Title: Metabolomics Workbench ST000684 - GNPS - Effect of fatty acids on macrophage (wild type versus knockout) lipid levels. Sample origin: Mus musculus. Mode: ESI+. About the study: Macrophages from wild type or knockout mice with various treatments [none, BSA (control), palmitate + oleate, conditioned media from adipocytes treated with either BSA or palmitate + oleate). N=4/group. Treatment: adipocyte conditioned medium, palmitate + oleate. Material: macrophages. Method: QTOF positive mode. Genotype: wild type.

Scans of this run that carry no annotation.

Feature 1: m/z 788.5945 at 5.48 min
big peaks (> 33 %)	730.5394
mid-size peaks (8–33 %)	184.0735 / 599.5046 / 788.5902

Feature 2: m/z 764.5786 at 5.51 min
big peaks (> 33 %)	575.5046 / 764.5693
mid-size peaks (8–33 %)	184.0730
small peaks (≤ 8 %)	339.2890 / 579.5377 / 623.4976 / 706.5424 / 747.5150

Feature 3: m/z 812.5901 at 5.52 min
big peaks (> 33 %)	627.5267
mid-size peaks (8–33 %)	625.5162 / 626.5219 / 754.5391
small peaks (≤ 8 %)	184.0732

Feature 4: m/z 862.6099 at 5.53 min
big peaks (> 33 %)	804.5557
mid-size peaks (8–33 %)	184.0730 / 862.6063

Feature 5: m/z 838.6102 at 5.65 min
big peaks (> 33 %)	780.5543
mid-size peaks (8–33 %)	184.0731 / 838.5999
small peaks (≤ 8 %)	653.5430

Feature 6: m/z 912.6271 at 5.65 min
big peaks (> 33 %)	854.5700 / 912.6255
mid-size peaks (8–33 %)	184.0748 / 635.5406 / 895.5682

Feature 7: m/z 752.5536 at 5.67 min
big peaks (> 33 %)	752.5616
mid-size peaks (8–33 %)	184.0736 / 563.4990 / 567.5584
small peaks (≤ 8 %)	547.4747 / 569.4500 / 611.4739 / 611.5128 / 611.5471 / 693.4058 / 693.4463 / 703.5689 / 725.5583 / 735.5085 / 735.5361

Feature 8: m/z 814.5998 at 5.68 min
big peaks (> 33 %)	756.5538 / 814.5973
mid-size peaks (8–33 %)	184.0733
small peaks (≤ 8 %)	629.5432

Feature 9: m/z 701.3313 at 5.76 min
big peaks (> 33 %)	184.0717
mid-size peaks (8–33 %)	560.4753 / 642.5589 / 683.5683
small peaks (≤ 8 %)	264.2749 / 683.5941 / 683.6125

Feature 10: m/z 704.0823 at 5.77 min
big peaks (> 33 %)	184.0722
mid-size peaks (8–33 %)	124.9996 / 185.0746 / 686.5682
small peaks (≤ 8 %)	86.0973 / 184.9614 / 685.5630 / 702.3292

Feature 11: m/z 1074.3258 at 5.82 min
big peaks (> 33 %)	1074.3324
mid-size peaks (8–33 %)	703.5728
small peaks (≤ 8 %)	184.0727 / 520.4984 / 577.5442 / 704.5733 / 706.5386 / 707.5494 / 720.6060 / 722.5486 / 723.0488 / 725.5620 / 726.5517 / 728.5157 / 740.6300 / 741.5192 / 741.5893 / 762.5289 / 814.1101 / 865.5001 / 865.5316 / 866.5024

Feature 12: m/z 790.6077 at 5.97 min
big peaks (> 33 %)	732.5531
mid-size peaks (8–33 %)	184.0731 / 790.6046
small peaks (≤ 8 %)	369.3517 / 605.5419
